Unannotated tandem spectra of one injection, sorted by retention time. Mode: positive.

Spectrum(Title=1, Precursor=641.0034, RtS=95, peak_mz=np.array([323.2083,361.8535,455.9830,490.8843,517.9874,539.9809,540.0249,582.0184,602.0204,603.0280,605.0210,613.1462,619.9666]), y=np.array([106,118,65,79,74,83,111,110,1000,226,79,111,46]))

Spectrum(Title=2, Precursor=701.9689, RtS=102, peak_mz=np.array([107.9639,231.1324,349.0631,427.4021,459.8228,480.9908,530.6924,532.8069,539.9893,542.0115,544.2014,562.0100,563.0575,601.9705,617.9674,622.0344,623.0516,637.9826,640.0592,643.9278,644.0098,645.0062,657.9751,665.9808,699.9362]), y=np.array([171,82,203,77,66,82,49,61,219,86,76,101,92,61,81,104,79,84,99,101,1000,94,128,121,150]))

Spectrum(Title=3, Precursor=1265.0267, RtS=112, peak_mz=np.array([218.9150,222.0815,310.8134,313.2295,337.1071,417.8614,491.8651,546.8325,607.1369,619.5876,642.9941,644.0054,644.0936,645.0082,645.0466,646.9324,665.1500,825.0226,880.6165,888.6682,913.9780,1028.4280,1039.8521,1142.5808]), y=np.array([105,73,39,92,68,70,69,62,51,44,38,1000,38,121,114,25,33,55,76,35,90,36,43,37]))

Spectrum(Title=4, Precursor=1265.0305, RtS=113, peak_mz=np.array([458.7030,467.8900,469.3223,483.1162,584.9283,598.6327,599.6013,614.9523,643.9295,644.0143,644.0953,645.0014,645.7741,645.9951,649.4947,649.5998,876.7178,964.6455,1067.5146,1068.7267,1094.7823]), y=np.array([106,140,94,94,101,54,56,79,149,1000,134,239,49,149,58,54,92,81,92,68,81]))

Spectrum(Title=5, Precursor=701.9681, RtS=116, peak_mz=np.array([156.9870,158.9485,332.9414,406.9269,490.7703,537.2417,547.9788,562.0369,602.0289,602.1003,603.0354,623.2017,642.2603,644.0103,645.0131,654.9461,657.9963,658.5057,677.9752,685.9726]), y=np.array([168,138,119,102,106,160,136,87,464,132,147,115,106,1000,55,170,151,162,94,258]))

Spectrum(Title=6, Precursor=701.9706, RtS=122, peak_mz=np.array([219.9375,306.0115,339.8979,422.1333,470.8231,490.7906,538.7602,544.6214,547.0272,558.0214,582.0288,602.0222,603.0322,640.9888,644.0019,645.0091,655.3473,659.9824,685.9792]), y=np.array([96,79,116,122,79,55,75,86,56,46,119,429,142,139,1000,141,43,60,192]))

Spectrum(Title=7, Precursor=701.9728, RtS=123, peak_mz=np.array([136.9169,224.9262,341.0213,371.8138,390.8943,395.9589,409.9464,479.1340,479.1743,486.6893,489.8056,495.8708,496.1376,520.7261,540.0049,582.0306,593.9795,602.0279,604.0005,622.0359,623.0257,631.9288,636.9448,639.3126,643.9515,644.0100,644.1308,644.9896,645.0216,648.9695,663.9567,677.9880,683.9556,685.9967]), y=np.array([107,70,81,62,120,56,65,69,95,60,52,100,58,53,96,86,54,200,36,114,137,77,49,46,119,1000,41,35,41,103,48,65,61,112]))

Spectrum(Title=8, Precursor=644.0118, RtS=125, peak_mz=np.array([245.9209,308.9090,314.7791,322.2133,328.8717,331.9510,412.9939,455.9844,460.9695,475.9947,479.9625,517.9428,518.0027,527.1942,540.0260,570.0700,582.0269,583.0693,600.9449,602.0264,602.1001,603.0215,619.9459,622.0231,630.9821,637.9864,639.9683,644.0056]), y=np.array([97,102,44,150,112,105,76,120,130,141,105,97,178,69,133,109,136,77,58,385,92,151,127,173,54,67,90,1000]))

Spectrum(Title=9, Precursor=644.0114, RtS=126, peak_mz=np.array([127.9866,226.9749,250.0095,311.9576,331.0817,354.9345,370.9759,374.9614,376.9658,392.8340,404.8762,406.8930,455.9270,459.2533,466.8485,482.4912,492.0278,494.9897,504.7415,518.0154,519.9260,542.0031,550.3545,562.0001,581.1657,602.0168,603.0278,604.0430,617.9828,619.9705,622.0299,637.9578,639.9673,640.9929,644.0076]), y=np.array([118,174,94,108,71,114,131,144,68,86,108,98,126,73,50,103,86,65,94,70,83,103,98,144,48,589,111,51,119,75,99,75,109,131,1000]))

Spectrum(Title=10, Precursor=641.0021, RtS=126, peak_mz=np.array([220.9290,319.9771,320.9944,325.8297,325.8999,348.0105,391.8676,402.7813,447.1074,455.9934,499.0989,501.0479,517.9886,527.9346,539.7941,539.9544,540.9890,558.0187,564.6675,582.0347,583.0233,599.9746,601.8017,602.0289,602.0791,603.0308,604.4786,605.0408,617.9808,619.9582,637.9990,641.0105]), y=np.array([56,63,144,91,101,173,55,75,49,50,40,49,142,69,120,75,78,116,99,143,74,69,94,1000,113,496,105,45,97,61,128,84]))

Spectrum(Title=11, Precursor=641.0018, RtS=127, peak_mz=np.array([270.9770,283.9925,286.1169,288.9124,289.9854,298.3512,300.9746,301.1472,371.9789,391.9718,393.9754,413.9719,455.7901,475.8992,494.4903,501.8325,510.6954,519.9969,540.0015,543.9962,562.0236,600.9245,601.9968,602.0363,603.0400,617.9783,619.9784,622.0421,631.0096,637.9810]), y=np.array([121,170,163,125,170,64,147,66,218,173,149,85,250,137,156,116,123,135,140,90,125,106,634,1000,118,196,201,196,90,76]))

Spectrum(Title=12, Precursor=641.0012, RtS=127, peak_mz=np.array([282.9256,459.2902,492.4765,496.9685,539.9887,540.1619,581.9883,602.0211,603.0240,603.1282,606.3497,622.0205,623.5646,630.9905,637.9355,641.0060]), y=np.array([112,123,52,83,114,61,88,1000,303,141,47,88,123,143,69,542]))

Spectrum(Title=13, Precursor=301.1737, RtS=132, peak_mz=np.array([102.0569,142.9140,158.1154,159.1199,197.1378,283.0303]), y=np.array([316,186,1000,135,109,73]))

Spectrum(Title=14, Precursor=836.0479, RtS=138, peak_mz=np.array([207.0310,215.0274,216.0242,447.9647,600.6607,622.0223,622.9864,679.9458,695.9338,696.1395,706.9935,748.8826,757.9483,819.8773]), y=np.array([110,1000,118,93,98,81,117,76,74,100,83,84,95,44]))

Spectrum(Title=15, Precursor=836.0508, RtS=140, peak_mz=np.array([214.9183,215.0275,215.0690,216.0273,217.0237,332.8085,369.4572,369.9338,490.4993,506.1685,518.7605,534.8480,541.9366,576.5554,591.0373,622.0149,642.0043,643.9989,644.0640,645.6896,652.9550,660.0016,702.6527,702.9752,705.9821,706.8546,726.0302,804.0408]), y=np.array([136,1000,68,102,130,85,80,63,96,56,52,46,32,49,50,48,58,35,67,42,34,54,32,49,45,53,57,62]))

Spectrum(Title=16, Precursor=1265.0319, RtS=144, peak_mz=np.array([498.8628,536.8220,566.7580,584.8833,619.6599,634.5992,643.8657,643.9229,644.0118,644.5518,646.0201,648.2017,775.6019,870.5065,879.4326,1038.9221,1109.9465,1200.6058,1207.6042,1210.5060]), y=np.array([83,101,91,91,56,53,51,115,1000,38,65,59,93,58,117,148,82,65,83,103]))

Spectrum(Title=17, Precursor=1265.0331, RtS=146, peak_mz=np.array([334.8445,343.1871,367.2128,371.0025,389.0942,436.6728,547.7145,594.6541,613.4728,622.0315,630.3472,644.0082,645.0170,645.7298,646.0186,698.9456,764.7671,772.4742,791.8397,828.2605,828.4259,882.3287,903.7247,950.7743,1024.0261,1038.6122,1039.9205,1168.7423,1195.8374]), y=np.array([45,51,73,54,54,30,23,50,64,59,47,1000,120,24,144,58,74,66,35,75,32,21,38,35,54,34,35,22,66]))

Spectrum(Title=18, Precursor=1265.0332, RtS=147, peak_mz=np.array([139.0368,341.9991,411.0872,421.8224,534.7893,559.4035,610.7646,643.9275,644.0182,645.0006,752.3111,870.9413,882.4758,934.2105,934.7567,938.8807,993.1489,1014.3749,1016.3519,1043.6005,1068.8896]), y=np.array([61,193,100,58,63,120,76,61,1000,382,88,91,83,83,43,76,73,120,155,113,70]))

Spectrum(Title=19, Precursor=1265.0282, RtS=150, peak_mz=np.array([283.1567,309.1670,575.7460,590.9477,601.6655,613.8416,619.0733,624.1608,637.3458,644.0107,645.0269,648.6804,701.7197,723.3889,741.8716,789.5027,791.3445,819.0148,940.9887,999.5378,1034.5387,1089.4465]), y=np.array([110,76,104,143,81,90,117,56,93,1000,137,39,44,58,103,44,71,78,56,46,56,92]))

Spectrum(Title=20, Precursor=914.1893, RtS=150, peak_mz=np.array([264.8819,291.1512,291.2309,292.1540,293.1731,293.9856,294.1730,298.8511,331.2040,333.0622,337.1162,338.7997,435.9055,541.7952,556.0312,570.8290,580.7407,622.0273,644.0274,644.9976,646.0014,689.6964,691.9030,709.0302,740.1668,778.9982,836.5281,870.3543,903.0459]), y=np.array([73,242,39,89,1000,60,94,22,53,41,50,39,69,45,71,48,57,55,198,71,36,41,34,36,27,32,50,28,54]))

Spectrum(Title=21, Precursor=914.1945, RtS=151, peak_mz=np.array([291.0038,291.1507,291.2159,293.1262,293.1702,293.8367,294.1749,296.1966,323.0075,357.0019,453.9380,503.9942,507.7471,531.7875,547.0714,556.2173,569.2239,621.4122,643.9324,644.0098,645.0153,645.0761,701.6153,760.9559,817.0423]), y=np.array([42,133,19,53,1000,32,341,31,40,34,46,32,49,23,31,17,17,42,71,668,56,71,52,34,33]))

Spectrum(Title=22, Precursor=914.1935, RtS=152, peak_mz=np.array([187.1022,202.0844,274.9436,276.9602,291.1523,292.1316,293.1368,293.1714,294.1816,294.2142,295.1718,323.0448,394.9473,554.6815,576.9431,641.1582,644.0032,644.9965,657.3180,673.9661,695.6095,714.5446,715.9851,770.9589,794.7971,820.9919,840.9681,900.7034]), y=np.array([76,58,80,52,183,56,96,1000,139,97,128,44,84,58,68,49,387,90,53,58,47,58,37,59,56,47,53,51]))

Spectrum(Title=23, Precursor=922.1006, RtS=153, peak_mz=np.array([116.9223,193.0797,232.9236,279.9156,282.9293,300.8138,301.0712,302.0814,303.0676,304.0114,304.0663,323.0466,323.1379,348.3240,397.0932,505.5399,536.7983,549.7428,610.0010,622.0690,625.6859,629.9735,632.8088,642.9067,643.8727,644.0243,687.9341,694.0248,724.0354,741.1854,750.0672,766.8054,845.1005,855.7123,860.2900,912.2236]), y=np.array([108,58,56,44,48,48,1000,108,137,42,59,167,43,48,34,50,67,62,34,54,60,60,72,40,41,72,39,73,33,37,33,35,31,87,39,53]))

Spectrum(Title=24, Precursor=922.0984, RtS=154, peak_mz=np.array([208.0158,226.0324,294.1668,301.0002,301.0725,302.0732,305.0022,305.1373,324.0461,337.0407,436.9832,437.3857,462.9623,496.7361,526.5337,570.9543,622.0190,642.6456,644.0100,662.5452,685.9988,713.9686,724.0365,736.0230,768.2158,778.9993,792.0098,858.1039,861.9667,902.8988]), y=np.array([36,24,58,49,1000,133,60,83,50,42,50,48,37,36,70,57,72,34,48,20,26,22,32,37,32,32,29,42,23,44]))

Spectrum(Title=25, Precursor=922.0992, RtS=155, peak_mz=np.array([181.0051,267.1116,301.0738,301.1215,302.0769,303.0812,310.9862,323.0222,376.8457,453.0148,458.0619,601.9942,604.8015,617.0760,634.9068,644.0250,645.0246,692.8344,718.7759,736.4930,745.2051,769.9847,833.7286]), y=np.array([84,66,1000,63,86,67,42,46,38,106,65,63,89,60,57,55,98,29,43,69,49,51,56]))

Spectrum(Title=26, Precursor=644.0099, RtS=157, peak_mz=np.array([251.1065,253.1495,254.0020,288.9441,289.9344,319.9990,320.9944,331.9532,351.9570,393.9760,395.1292,422.0111,438.0466,456.9703,457.9883,459.9961,511.1241,514.7458,517.7020,538.0010,539.9925,540.9785,542.0145,577.9451,580.9393,581.9980,583.0146,585.9589,602.0209,602.0833,603.0305,603.0792,637.9676,639.9732,640.9821,644.0126]), y=np.array([111,116,116,59,73,71,153,83,61,80,117,68,85,123,117,76,65,68,67,201,91,73,171,103,95,98,165,132,652,76,192,92,70,98,103,1000]))

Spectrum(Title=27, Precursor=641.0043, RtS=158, peak_mz=np.array([123.0517,173.0801,188.9411,302.1307,309.9915,336.0914,371.9698,412.3707,444.1958,448.8737,457.2094,475.9995,523.0627,539.0146,600.3413,601.9662,602.0195,602.3616,602.9461,603.0206,624.9960,638.2081,641.0053]), y=np.array([92,107,106,50,125,43,141,33,68,57,72,68,84,55,35,67,1000,33,69,135,50,70,527]))

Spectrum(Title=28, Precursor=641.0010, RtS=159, peak_mz=np.array([255.1318,296.1497,319.9959,378.1751,386.1498,391.0666,423.0979,427.1129,427.4043,455.9157,455.9915,460.0126,469.0951,477.9716,489.7632,538.0515,541.9472,559.8813,582.0208,583.0097,597.0632,599.9809,602.0254,603.0382,605.9180,626.2646,637.4333,640.9931]), y=np.array([71,71,96,130,130,61,142,101,49,99,155,81,144,91,89,158,104,81,84,87,73,66,1000,83,99,84,43,211]))

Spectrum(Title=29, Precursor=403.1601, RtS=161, peak_mz=np.array([96.9875,133.9690,160.0606,166.0524,209.1298,213.0708,215.8679,220.0964,221.0710,221.0986,239.1760,249.9322,250.9409,267.0924,271.0246,322.1511,332.0422,353.9657,383.1410]), y=np.array([93,56,53,111,103,111,29,1000,54,73,66,79,57,53,93,64,58,41,75]))

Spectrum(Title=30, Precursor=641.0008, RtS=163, peak_mz=np.array([123.9929,186.0524,257.1458,298.1305,308.9857,319.1719,340.9291,355.1310,370.0655,429.0239,447.9744,479.0087,517.9932,521.9189,532.9504,536.8204,538.0096,539.9979,542.0003,543.0923,562.0136,581.9882,601.9159,602.0236,602.9470,603.0192,607.2698,619.9666,623.0029,638.1537]), y=np.array([68,32,122,51,52,36,59,69,53,43,62,64,130,54,68,39,48,93,50,44,69,77,44,1000,47,152,38,45,53,66]))

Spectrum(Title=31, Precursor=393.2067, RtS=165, peak_mz=np.array([122.0312,140.0379,160.9198,206.9737,227.1296,228.0557,270.9767,271.8570,280.9767,316.1421,325.0916,331.0129,380.9576,393.2058]), y=np.array([68,94,89,76,115,51,194,42,126,40,55,90,59,1000]))

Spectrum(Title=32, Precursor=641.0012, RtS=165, peak_mz=np.array([193.0558,194.1505,275.0233,287.9533,290.1119,313.0784,320.9995,332.1435,332.2031,334.9237,364.1720,396.2007,405.0628,435.9918,437.0222,455.9865,457.0457,476.9677,496.7824,540.0018,541.5289,547.0173,567.2507,579.0529,582.0194,582.0871,600.3741,601.9398,602.0233,603.0252,603.5583,604.0238,622.0572,637.9801,638.1877,640.9937]), y=np.array([64,41,46,49,44,50,89,67,51,54,79,103,51,48,50,46,48,41,41,69,56,82,38,76,58,42,46,73,1000,68,42,76,56,44,62,211]))

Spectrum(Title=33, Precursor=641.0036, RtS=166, peak_mz=np.array([113.0779,213.1276,300.9770,311.0053,352.8640,370.9529,393.9900,412.8475,432.8304,437.0913,445.4807,455.9826,459.0094,518.0026,520.1158,520.8953,533.3273,542.0085,561.6533,562.0117,582.0167,583.0101,601.9127,601.9673,602.0190,602.1586,603.0308,605.2418,621.8773,637.9589,639.2502,641.0099]), y=np.array([78,125,114,146,65,68,74,74,84,90,145,73,91,114,60,68,98,81,115,57,87,78,63,97,1000,104,418,60,55,100,88,296]))

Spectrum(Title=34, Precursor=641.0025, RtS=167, peak_mz=np.array([120.0838,123.1192,156.0737,185.9513,208.0565,222.0278,268.1230,357.1480,402.7998,424.1748,472.0284,476.9933,477.1363,477.9966,492.0108,496.9707,517.9772,518.0104,528.6881,530.1108,533.7020,537.9684,538.0315,540.0086,540.0494,561.9998,582.0219,582.1615,598.0664,602.0254,602.0928,603.0309,617.9828,623.0342]), y=np.array([78,143,119,93,118,86,104,127,121,99,86,199,96,83,104,75,89,121,100,115,80,75,127,115,86,104,405,126,143,1000,105,126,91,89]))

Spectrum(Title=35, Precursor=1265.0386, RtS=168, peak_mz=np.array([173.0789,223.0995,291.0835,321.1063,328.9994,384.1049,406.1570,419.0148,502.6725,521.9435,550.7076,602.9892,640.7759,644.0095,644.0886,645.0239,691.1134,724.0394,753.4520,774.7108,813.7869,854.3840,855.7919,867.8967,870.9128,943.7965,960.1592,1039.0460,1073.3508,1075.6958,1083.5653,1097.4460,1140.9501,1252.6427]), y=np.array([117,96,68,96,83,65,108,43,50,39,64,74,39,1000,57,324,71,88,107,83,100,39,58,54,43,43,63,121,58,42,56,57,57,108]))

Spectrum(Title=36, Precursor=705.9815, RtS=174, peak_mz=np.array([192.0229,257.1129,265.9529,284.8878,296.9627,308.0075,309.0787,330.0308,336.1459,344.0363,365.9763,378.8690,391.0306,427.9099,431.1650,489.1273,517.9639,518.0142,522.0154,550.0551,562.1816,562.7097,570.0494,582.0175,583.1272,602.0226,603.0238,619.9730,622.0250,644.0063,645.0214,646.0188,646.8273,652.1541,685.9621,705.9730]), y=np.array([59,115,127,103,76,82,55,59,97,59,49,134,121,79,82,62,68,85,65,153,74,74,49,134,108,272,106,79,129,1000,241,47,88,91,68,681]))

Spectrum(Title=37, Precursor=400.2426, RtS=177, peak_mz=np.array([115.9587,131.9776,132.0794,156.0786,158.1164,159.1131,178.0511,192.0992,208.0619,211.0532,252.0936,252.9326,257.1867,271.0851,281.1410,285.1651,289.9502,293.9323,296.8689,312.0748,315.8757,322.8775,323.1037,333.9308,363.1255,365.1125,375.9733,395.9689]), y=np.array([333,87,171,121,1000,80,118,291,116,164,144,116,162,132,164,126,103,65,188,91,126,150,135,70,150,116,118,111]))

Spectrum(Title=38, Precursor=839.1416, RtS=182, peak_mz=np.array([170.0153,209.0880,218.1144,219.1123,221.1188,229.0655,312.0334,393.1784,401.9976,448.8116,458.4415,462.0988,465.0629,466.0805,498.7491,498.7821,501.2974,536.9406,552.0341,578.2695,594.2607,602.9724,618.9274,644.0039,660.9721,677.9467,677.9937,696.0093,713.9576,747.0454]), y=np.array([61,28,1000,150,42,55,62,81,95,96,51,51,104,27,46,55,37,42,42,56,35,42,50,74,53,56,52,62,84,46]))

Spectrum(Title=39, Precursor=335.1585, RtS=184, peak_mz=np.array([130.0510,132.0661,142.0867,144.1055,174.9877,214.9171,224.1292,237.1017,241.0706,313.2139,331.2025]), y=np.array([66,125,1000,142,66,116,106,84,73,113,64]))

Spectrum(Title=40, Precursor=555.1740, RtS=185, peak_mz=np.array([134.0420,167.0333,185.0421,211.0285,212.0312,217.0398,228.9924,229.0374,230.0535,231.0345,232.0369,239.1405,246.9689,247.0491,248.0417,249.1254,250.0435,265.0587,268.0988,270.0690,306.0880,310.1273,318.0035,324.1638,351.0582,356.9489,358.6894,365.0819,366.0853,383.0814,401.1014,402.1068,449.0105,449.2092,475.2205,526.2669]), y=np.array([61,47,70,432,148,47,25,466,71,47,45,36,83,1000,47,24,70,83,41,34,43,56,37,26,59,40,52,40,59,49,65,68,27,47,48,43]))

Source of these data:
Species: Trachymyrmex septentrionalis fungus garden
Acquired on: maXis
Preparation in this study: Fungus garden extracted with DCM:MeOH 2:1; UPLC on Kinetex 1.7 um C18 column (50x2.1 mm) with maXis Q-TOF (Bruker) ESI MS/MS.
Material: fungus garden
Extract: DCM:MeOH 2:1
Method: C18 UHPLC, maXis Q-TOF ESI
Project: 20180213 NSF FGA metadata MassIVE
Accession: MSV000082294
